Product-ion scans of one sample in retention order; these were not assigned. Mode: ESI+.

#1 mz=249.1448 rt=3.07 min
133.100 <62>; 181.084 <45>; 187.105 <68>; 194.072 <49>; 196.074 <48>; 220.100 <55>; 230.064 <45>; 236.112 <79>; 238.096 <51>; 249.143 <999>

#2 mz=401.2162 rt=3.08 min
97.059 <403>; 245.135 <999>; 365.205 <311>; 367.214 <139>; 383.203 <193>; 383.242 <139>; 385.191 <162>; 399.200 <637>; 399.305 <280>; 401.212 <239>

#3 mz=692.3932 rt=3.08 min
80.048 <270>; 177.114 <290>; 199.125 <277>; 351.214 <253>; 365.144 <286>; 365.190 <260>; 377.154 <280>; 377.184 <243>; 690.384 <250>; 692.388 <999>

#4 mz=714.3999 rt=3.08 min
313.195 <114>; 345.170 <104>; 369.199 <183>; 391.182 <134>; 541.872 <130>; 703.397 <108>; 711.392 <216>; 711.919 <193>; 712.439 <181>; 714.404 <999>

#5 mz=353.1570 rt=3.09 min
93.065 <90>; 153.087 <127>; 181.117 <91>; 183.099 <116>; 277.101 <90>; 333.207 <91>; 351.139 <149>; 351.177 <646>; 351.213 <787>; 353.155 <999>

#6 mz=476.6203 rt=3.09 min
89.055 <999>; 124.076 <758>; 133.082 <788>; 146.092 <506>; 155.098 <481>; 166.089 <493>; 199.122 <536>; 227.131 <475>; 249.144 <572>; 461.241 <590>

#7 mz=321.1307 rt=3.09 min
141.086 <111>; 166.086 <50>; 217.088 <43>; 304.161 <59>; 305.136 <47>; 305.180 <44>; 319.119 <120>; 319.159 <43>; 319.219 <48>; 321.132 <999>

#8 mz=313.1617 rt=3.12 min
105.027 <105>; 107.045 <72>; 109.062 <61>; 149.057 <999>; 149.091 <64>; 150.059 <125>; 167.101 <62>; 278.216 <60>; 293.196 <74>; 311.148 <56>

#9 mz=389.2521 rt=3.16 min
151.060 <35>; 167.065 <42>; 178.119 <39>; 337.108 <65>; 353.188 <48>; 371.194 <66>; 371.240 <34>; 387.145 <59>; 387.226 <52>; 389.251 <999>

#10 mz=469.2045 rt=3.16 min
245.136 <74>; 431.237 <91>; 449.252 <123>; 451.232 <70>; 466.210 <68>; 466.251 <201>; 466.291 <93>; 467.184 <75>; 467.261 <999>; 469.204 <988>

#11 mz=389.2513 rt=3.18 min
183.135 <113>; 205.084 <79>; 235.129 <99>; 353.195 <143>; 369.132 <128>; 371.223 <79>; 371.668 <76>; 387.188 <188>; 387.233 <98>; 389.251 <999>

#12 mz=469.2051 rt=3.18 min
197.124 <60>; 233.072 <53>; 275.122 <61>; 277.131 <56>; 409.225 <63>; 450.253 <68>; 466.249 <138>; 466.283 <185>; 467.258 <751>; 469.206 <999>

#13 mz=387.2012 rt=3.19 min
139.073 <310>; 143.065 <380>; 167.069 <239>; 189.112 <272>; 230.110 <225>; 252.076 <220>; 299.213 <225>; 349.188 <352>; 385.216 <328>; 387.197 <999>

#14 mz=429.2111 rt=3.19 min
139.074 <141>; 171.096 <183>; 183.134 <103>; 196.082 <81>; 209.150 <86>; 211.093 <89>; 245.134 <96>; 427.193 <999>; 427.244 <109>; 429.211 <219>

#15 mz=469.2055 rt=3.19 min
251.126 <116>; 265.149 <106>; 325.172 <93>; 449.250 <144>; 452.231 <107>; 466.239 <163>; 466.295 <92>; 467.166 <166>; 467.259 <999>; 469.207 <909>

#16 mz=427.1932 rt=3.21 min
165.085 <33>; 223.134 <31>; 237.148 <40>; 310.008 <30>; 357.237 <37>; 393.239 <32>; 425.172 <85>; 425.214 <226>; 425.254 <105>; 427.193 <999>

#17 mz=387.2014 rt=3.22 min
143.066 <133>; 175.092 <148>; 217.136 <129>; 245.137 <125>; 373.220 <265>; 385.148 <160>; 385.187 <187>; 385.217 <142>; 385.288 <152>; 387.201 <999>

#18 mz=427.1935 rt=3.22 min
145.097 <31>; 155.103 <49>; 221.088 <31>; 225.108 <34>; 269.139 <34>; 351.211 <32>; 391.207 <32>; 393.215 <53>; 425.216 <321>; 427.193 <999>

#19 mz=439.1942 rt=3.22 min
149.092 <61>; 153.087 <50>; 159.112 <46>; 191.103 <51>; 195.100 <86>; 423.224 <55>; 436.237 <66>; 437.221 <386>; 437.250 <521>; 439.194 <999>

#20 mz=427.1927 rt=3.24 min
127.071 <42>; 156.008 <46>; 189.129 <36>; 225.143 <54>; 285.020 <36>; 391.247 <45>; 409.119 <43>; 425.214 <374>; 425.252 <156>; 427.195 <999>

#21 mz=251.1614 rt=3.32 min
84.046 <61>; 95.022 <59>; 121.096 <66>; 157.090 <73>; 171.103 <61>; 229.091 <78>; 231.051 <80>; 233.107 <82>; 238.097 <122>; 251.160 <999>

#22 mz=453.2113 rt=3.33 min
165.086 <38>; 209.077 <115>; 209.113 <30>; 335.182 <94>; 377.194 <33>; 393.223 <91>; 450.209 <32>; 450.249 <53>; 451.265 <665>; 453.209 <999>

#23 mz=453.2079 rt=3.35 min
209.074 <39>; 267.123 <28>; 335.182 <137>; 377.202 <36>; 393.227 <68>; 394.230 <26>; 433.254 <28>; 450.263 <27>; 451.266 <525>; 453.209 <999>

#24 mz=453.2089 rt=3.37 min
209.078 <17>; 235.092 <31>; 251.122 <23>; 291.154 <26>; 335.179 <53>; 377.194 <30>; 393.216 <32>; 450.252 <27>; 451.265 <558>; 453.209 <999>

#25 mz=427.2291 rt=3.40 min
99.075 <19>; 221.119 <17>; 261.110 <19>; 298.109 <18>; 331.223 <16>; 377.236 <18>; 409.217 <25>; 425.217 <145>; 425.252 <77>; 427.230 <999>

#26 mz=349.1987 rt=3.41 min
165.084 <21>; 173.115 <17>; 178.090 <14>; 189.006 <14>; 293.213 <29>; 333.201 <15>; 347.144 <144>; 347.181 <58>; 347.221 <18>; 349.198 <999>

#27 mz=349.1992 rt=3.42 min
79.047 <38>; 151.108 <30>; 167.106 <29>; 219.093 <26>; 258.103 <42>; 293.211 <34>; 347.107 <39>; 347.146 <141>; 347.171 <89>; 349.198 <999>

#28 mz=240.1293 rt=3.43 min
105.028 <207>; 117.086 <131>; 163.072 <999>; 164.075 <84>

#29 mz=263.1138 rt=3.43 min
261.108 <999>; 263.114 <290>

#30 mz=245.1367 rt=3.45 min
97.093 <187>; 125.093 <219>; 162.017 <138>; 171.097 <170>; 185.152 <256>; 189.111 <259>; 202.105 <107>; 205.065 <112>; 227.141 <109>; 245.137 <999>

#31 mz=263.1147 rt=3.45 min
139.070 <41>; 184.123 <34>; 261.108 <999>; 263.113 <281>

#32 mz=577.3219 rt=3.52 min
261.109 <492>; 262.113 <173>; 267.154 <165>; 323.183 <144>; 337.104 <999>; 338.104 <176>; 365.140 <277>; 541.302 <243>; 559.317 <228>; 575.318 <976>

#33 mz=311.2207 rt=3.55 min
109.094 <216>; 149.055 <186>; 155.105 <201>; 177.128 <210>; 195.135 <244>; 293.212 <999>; 295.222 <219>; 309.164 <505>; 309.202 <436>; 311.216 <570>

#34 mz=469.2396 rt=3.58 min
209.114 <50>; 227.126 <55>; 237.112 <56>; 261.111 <105>; 267.118 <86>; 275.200 <51>; 296.147 <60>; 467.225 <360>; 467.259 <304>; 469.240 <999>

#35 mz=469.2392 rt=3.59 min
99.037 <68>; 191.140 <69>; 209.113 <65>; 231.135 <68>; 267.153 <64>; 466.254 <109>; 466.279 <95>; 467.224 <318>; 467.260 <262>; 469.241 <999>

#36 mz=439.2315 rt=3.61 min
125.055 <105>; 147.112 <120>; 207.098 <112>; 207.131 <105>; 209.116 <100>; 312.126 <175>; 437.216 <369>; 437.257 <312>; 437.305 <109>; 439.229 <999>

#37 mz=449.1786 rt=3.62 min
133.062 <75>; 227.125 <178>; 241.141 <173>; 245.137 <88>; 259.154 <85>; 411.235 <149>; 429.249 <305>; 430.257 <79>; 447.230 <177>; 449.179 <999>

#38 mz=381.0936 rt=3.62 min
163.076 <115>; 169.073 <79>; 177.129 <128>; 233.077 <99>; 251.128 <82>; 362.175 <97>; 363.221 <101>; 379.168 <137>; 379.207 <419>; 381.095 <999>

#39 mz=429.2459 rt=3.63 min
123.036 <215>; 125.089 <218>; 149.055 <677>; 163.074 <405>; 241.138 <258>; 377.232 <251>; 395.246 <272>; 413.251 <261>; 427.222 <269>; 429.252 <999>

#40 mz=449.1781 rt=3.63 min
227.128 <33>; 241.141 <100>; 245.141 <47>; 259.153 <40>; 333.093 <47>; 411.236 <50>; 429.250 <166>; 430.247 <50>; 447.234 <103>; 449.179 <999>

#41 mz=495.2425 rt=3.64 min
85.057 <66>; 155.103 <56>; 225.147 <69>; 261.104 <60>; 459.267 <75>; 477.252 <56>; 478.292 <60>; 492.264 <81>; 493.273 <401>; 495.243 <999>

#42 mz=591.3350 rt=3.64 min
227.124 <553>; 323.183 <214>; 337.107 <622>; 369.227 <288>; 387.232 <342>; 415.230 <357>; 555.325 <220>; 573.331 <250>; 575.327 <211>; 589.294 <999>

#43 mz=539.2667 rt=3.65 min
83.080 <55>; 149.092 <72>; 179.062 <51>; 469.330 <55>; 523.320 <60>; 536.285 <104>; 536.324 <136>; 537.303 <309>; 537.335 <335>; 539.271 <999>

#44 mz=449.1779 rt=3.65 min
89.054 <194>; 105.028 <84>; 149.018 <562>; 149.056 <753>; 150.059 <82>; 193.083 <142>; 237.074 <80>; 281.104 <115>; 447.230 <342>; 449.177 <999>

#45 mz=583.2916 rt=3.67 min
207.097 <72>; 323.185 <63>; 365.194 <61>; 423.197 <69>; 463.195 <86>; 523.208 <83>; 580.348 <315>; 581.323 <300>; 581.367 <454>; 583.287 <999>

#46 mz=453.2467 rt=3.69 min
167.106 <42>; 189.089 <34>; 209.112 <84>; 223.125 <43>; 235.169 <36>; 265.141 <85>; 435.239 <43>; 450.224 <35>; 451.263 <207>; 453.247 <999>

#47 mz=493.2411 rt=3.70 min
123.080 <61>; 249.105 <93>; 459.276 <84>; 482.252 <69>; 490.219 <112>; 490.261 <102>; 491.227 <151>; 491.266 <419>; 491.292 <369>; 493.239 <999>

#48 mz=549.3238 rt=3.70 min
213.106 <83>; 337.105 <236>; 355.213 <131>; 373.223 <158>; 387.200 <100>; 401.216 <101>; 529.302 <142>; 547.290 <171>; 547.359 <179>; 549.324 <999>

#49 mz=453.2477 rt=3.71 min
153.090 <65>; 209.114 <111>; 209.146 <63>; 211.096 <64>; 227.126 <90>; 351.179 <76>; 415.259 <64>; 451.234 <408>; 451.266 <580>; 453.247 <999>

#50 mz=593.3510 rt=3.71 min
173.126 <31>; 227.126 <56>; 231.138 <52>; 245.139 <48>; 293.211 <33>; 391.208 <38>; 400.235 <35>; 573.326 <52>; 591.318 <231>; 593.347 <999>

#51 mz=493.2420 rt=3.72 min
139.070 <16>; 151.109 <13>; 165.126 <16>; 215.137 <15>; 267.170 <14>; 455.260 <17>; 490.286 <19>; 491.175 <19>; 491.263 <143>; 493.241 <999>

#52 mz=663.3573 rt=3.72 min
227.125 <999>; 337.105 <455>; 353.102 <335>; 415.234 <973>; 457.239 <504>; 475.255 <613>; 627.342 <728>; 645.351 <520>; 660.348 <288>; 663.366 <363>

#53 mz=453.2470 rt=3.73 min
171.100 <13>; 209.116 <17>; 223.128 <16>; 227.125 <49>; 261.109 <17>; 433.246 <22>; 436.308 <16>; 450.245 <13>; 451.266 <161>; 453.246 <999>

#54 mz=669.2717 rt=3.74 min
337.105 <263>; 337.192 <73>; 338.105 <93>; 353.100 <324>; 354.101 <77>; 549.227 <108>; 609.251 <263>; 610.260 <62>; 667.332 <168>; 669.274 <999>

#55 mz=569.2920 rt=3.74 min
171.133 <123>; 227.126 <84>; 245.138 <72>; 381.193 <78>; 549.308 <81>; 553.317 <112>; 566.372 <330>; 567.313 <277>; 567.401 <83>; 569.292 <999>

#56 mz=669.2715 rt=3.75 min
337.106 <123>; 337.196 <98>; 353.099 <158>; 489.216 <53>; 549.229 <58>; 609.252 <224>; 610.254 <77>; 666.331 <87>; 667.335 <238>; 669.272 <999>

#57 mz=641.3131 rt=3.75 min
267.151 <100>; 369.227 <75>; 395.200 <90>; 437.215 <81>; 455.226 <136>; 638.290 <75>; 638.381 <816>; 639.322 <731>; 639.376 <276>; 641.312 <999>

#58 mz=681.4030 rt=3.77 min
335.188 <80>; 337.099 <213>; 338.098 <79>; 365.137 <460>; 365.189 <117>; 366.127 <89>; 678.392 <140>; 679.333 <135>; 679.396 <210>; 681.403 <999>

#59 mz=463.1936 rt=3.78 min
227.124 <18>; 233.149 <17>; 245.139 <16>; 307.132 <17>; 347.113 <34>; 460.273 <26>; 460.333 <26>; 461.249 <77>; 461.333 <22>; 463.194 <999>

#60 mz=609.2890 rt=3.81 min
207.139 <18>; 227.127 <23>; 365.132 <37>; 421.186 <19>; 423.198 <25>; 435.192 <17>; 606.324 <30>; 607.270 <24>; 607.318 <78>; 609.289 <999>

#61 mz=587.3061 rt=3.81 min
213.110 <343>; 227.126 <569>; 245.136 <241>; 383.204 <256>; 399.201 <613>; 413.217 <459>; 569.299 <999>; 570.294 <352>; 584.308 <261>; 585.323 <254>

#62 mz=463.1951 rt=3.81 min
123.028 <24>; 139.071 <25>; 305.136 <29>; 321.137 <34>; 347.112 <35>; 443.274 <25>; 461.166 <24>; 461.250 <112>; 461.290 <46>; 463.195 <999>

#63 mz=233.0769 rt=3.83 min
84.083 <52>; 98.973 <40>; 133.097 <51>; 137.093 <42>; 179.001 <42>; 192.005 <85>; 193.154 <42>; 215.125 <45>; 230.092 <42>; 233.078 <999>

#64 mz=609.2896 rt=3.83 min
337.106 <81>; 349.165 <34>; 421.183 <42>; 435.198 <34>; 437.218 <40>; 606.285 <38>; 606.341 <88>; 607.338 <197>; 607.415 <50>; 609.286 <999>

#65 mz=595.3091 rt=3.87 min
227.129 <55>; 269.127 <67>; 347.155 <43>; 349.196 <52>; 351.211 <153>; 409.217 <46>; 592.338 <52>; 592.413 <52>; 593.327 <314>; 595.309 <999>

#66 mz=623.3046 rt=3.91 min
393.971 <35>; 435.200 <55>; 437.215 <38>; 455.983 <26>; 477.988 <51>; 540.007 <150>; 558.016 <46>; 621.327 <56>; 621.407 <51>; 623.304 <999>

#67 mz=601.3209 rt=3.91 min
189.110 <158>; 227.126 <703>; 395.210 <116>; 397.219 <391>; 413.218 <617>; 414.220 <227>; 415.233 <157>; 583.311 <999>; 584.311 <232>; 601.328 <80>

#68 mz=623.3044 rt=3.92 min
337.107 <23>; 393.969 <25>; 435.197 <26>; 437.218 <36>; 477.986 <54>; 540.004 <145>; 558.018 <42>; 621.324 <50>; 621.418 <151>; 623.304 <999>

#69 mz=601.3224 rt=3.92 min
227.125 <766>; 397.218 <410>; 413.216 <695>; 414.216 <156>; 415.233 <286>; 583.310 <941>; 584.313 <374>; 597.328 <136>; 598.328 <999>; 599.328 <272>

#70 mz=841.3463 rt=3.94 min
339.198 <30>; 387.235 <18>; 661.272 <30>; 721.303 <68>; 722.308 <23>; 781.328 <160>; 782.331 <68>; 837.416 <28>; 839.438 <42>; 841.345 <999>

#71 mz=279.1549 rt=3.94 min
81.063 <50>; 135.076 <43>; 167.114 <47>; 173.135 <46>; 223.164 <46>; 233.219 <38>; 262.221 <44>; 263.235 <41>; 277.174 <38>; 279.155 <999>

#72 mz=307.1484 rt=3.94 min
97.095 <283>; 141.093 <197>; 197.039 <205>; 227.052 <612>; 236.098 <507>; 245.064 <662>; 263.077 <999>; 301.094 <271>; 305.173 <511>; 307.150 <627>

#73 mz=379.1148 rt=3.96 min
81.063 <111>; 121.097 <123>; 204.108 <97>; 242.196 <100>; 343.255 <108>; 345.199 <91>; 361.235 <148>; 377.175 <134>; 377.223 <308>; 379.116 <999>

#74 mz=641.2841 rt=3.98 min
227.051 <68>; 227.124 <126>; 453.180 <188>; 454.184 <58>; 471.187 <77>; 472.199 <47>; 638.327 <100>; 638.360 <78>; 639.334 <261>; 641.285 <999>

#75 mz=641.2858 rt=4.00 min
227.131 <106>; 453.179 <283>; 454.173 <105>; 471.192 <127>; 623.349 <93>; 637.359 <84>; 638.332 <98>; 638.367 <128>; 639.335 <421>; 641.282 <999>

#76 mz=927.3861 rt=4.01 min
371.328 <28>; 627.277 <35>; 807.335 <51>; 867.366 <156>; 868.367 <57>; 869.363 <38>; 923.435 <29>; 924.533 <29>; 925.515 <27>; 927.385 <999>

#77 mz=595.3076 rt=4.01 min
181.082 <62>; 279.196 <62>; 293.174 <53>; 337.100 <106>; 377.192 <53>; 407.203 <57>; 592.342 <99>; 592.404 <79>; 593.330 <471>; 595.308 <999>

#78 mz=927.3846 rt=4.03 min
371.324 <17>; 437.193 <30>; 567.259 <18>; 807.344 <36>; 867.358 <162>; 868.370 <51>; 869.370 <23>; 923.470 <19>; 925.488 <21>; 927.382 <999>

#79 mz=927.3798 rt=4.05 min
611.275 <26>; 613.287 <23>; 627.278 <22>; 808.356 <23>; 867.356 <114>; 868.352 <63>; 869.373 <32>; 923.461 <26>; 925.486 <26>; 927.383 <999>

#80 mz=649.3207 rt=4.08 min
333.199 <41>; 335.217 <557>; 336.222 <69>; 337.103 <545>; 337.231 <138>; 338.108 <157>; 461.212 <55>; 646.362 <31>; 647.342 <83>; 649.320 <999>

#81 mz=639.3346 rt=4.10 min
199.168 <34>; 227.124 <84>; 335.209 <36>; 337.236 <34>; 437.217 <70>; 451.234 <52>; 551.290 <31>; 636.340 <42>; 637.352 <133>; 639.334 <999>

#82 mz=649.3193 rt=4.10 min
333.201 <135>; 335.219 <626>; 336.217 <90>; 337.103 <999>; 337.203 <52>; 338.108 <145>; 461.218 <53>; 646.375 <54>; 647.346 <165>; 649.318 <980>

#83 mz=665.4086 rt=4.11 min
227.123 <47>; 335.201 <41>; 335.218 <52>; 337.232 <60>; 351.219 <53>; 457.243 <57>; 501.277 <47>; 663.348 <159>; 663.423 <56>; 665.409 <999>

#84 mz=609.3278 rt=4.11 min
209.112 <72>; 227.126 <61>; 293.167 <31>; 335.224 <36>; 427.363 <53>; 428.356 <44>; 593.381 <38>; 606.333 <45>; 607.338 <170>; 609.323 <999>

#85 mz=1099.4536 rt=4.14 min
622.030 <46>; 658.329 <25>; 837.345 <22>; 979.397 <36>; 1039.438 <66>; 1040.444 <63>; 1096.597 <23>; 1097.426 <36>; 1097.586 <22>; 1099.456 <999>

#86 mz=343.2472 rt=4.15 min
105.029 <298>; 125.091 <169>; 149.057 <456>; 153.127 <168>; 163.073 <999>; 187.092 <109>; 283.021 <284>; 341.132 <140>; 341.192 <178>; 343.248 <881>

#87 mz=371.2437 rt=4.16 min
125.094 <115>; 149.056 <999>; 171.102 <79>; 175.100 <57>; 189.111 <83>; 195.135 <49>; 251.164 <68>; 315.123 <42>; 369.248 <46>; 371.244 <548>

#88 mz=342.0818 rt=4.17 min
105.028 <659>; 149.056 <999>; 163.072 <118>; 212.983 <97>; 238.997 <103>; 265.015 <263>; 283.025 <863>; 284.028 <109>; 285.025 <94>; 342.081 <189>

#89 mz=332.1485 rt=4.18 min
105.028 <56>; 149.056 <999>; 150.059 <103>

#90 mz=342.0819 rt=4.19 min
105.028 <571>; 149.056 <999>; 163.071 <177>; 238.999 <110>; 265.016 <148>; 283.025 <817>; 284.031 <71>; 285.028 <94>; 340.112 <78>; 342.080 <111>

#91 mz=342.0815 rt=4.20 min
105.028 <999>; 149.056 <861>; 150.060 <115>; 163.072 <275>; 238.996 <110>; 265.011 <235>; 283.024 <678>; 284.025 <130>; 340.111 <188>; 342.080 <144>

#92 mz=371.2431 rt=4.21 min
97.096 <20>; 125.091 <80>; 127.107 <110>; 149.056 <97>; 171.098 <79>; 189.109 <122>; 227.130 <53>; 286.114 <22>; 319.104 <24>; 371.243 <999>

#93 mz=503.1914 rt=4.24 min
105.027 <55>; 149.056 <999>; 150.061 <141>; 193.083 <176>; 194.086 <40>; 293.100 <87>; 337.125 <127>; 501.285 <72>

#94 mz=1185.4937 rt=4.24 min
383.238 <11>; 511.292 <12>; 623.332 <14>; 1094.223 <12>; 1125.480 <26>; 1126.479 <11>; 1181.574 <13>; 1183.558 <29>; 1183.631 <11>; 1185.495 <999>

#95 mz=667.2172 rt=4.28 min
227.123 <75>; 335.225 <56>; 337.103 <999>; 337.234 <208>; 338.107 <259>; 339.113 <56>; 351.210 <60>; 353.102 <178>; 664.426 <62>; 665.358 <230>

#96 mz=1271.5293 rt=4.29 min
619.225 <13>; 836.569 <13>; 928.477 <13>; 1211.505 <32>; 1212.511 <22>; 1213.525 <15>; 1267.580 <10>; 1269.508 <11>; 1269.619 <13>; 1271.530 <999>

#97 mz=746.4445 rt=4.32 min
133.081 <345>; 227.126 <501>; 227.198 <658>; 415.236 <333>; 433.245 <261>; 435.239 <465>; 743.335 <453>; 743.432 <999>; 743.930 <533>; 744.414 <293>

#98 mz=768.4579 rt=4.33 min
227.200 <243>; 275.191 <63>; 415.225 <59>; 577.334 <109>; 695.408 <64>; 765.433 <999>; 765.887 <73>; 765.937 <75>; 766.442 <595>; 768.465 <911>

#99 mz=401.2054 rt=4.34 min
149.053 <36>; 159.071 <57>; 241.142 <35>; 245.062 <48>; 345.142 <137>; 346.137 <48>; 385.269 <57>; 399.264 <85>; 399.304 <82>; 401.208 <999>

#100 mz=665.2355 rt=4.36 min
337.104 <594>; 338.111 <116>; 339.113 <38>; 351.120 <999>; 352.123 <209>; 353.128 <48>; 662.388 <67>; 663.344 <70>; 663.412 <67>

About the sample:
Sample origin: Homo sapiens
Instrument: maXis
Sample: material: skin; clinical group: healthy
Study: DrugMetabolism
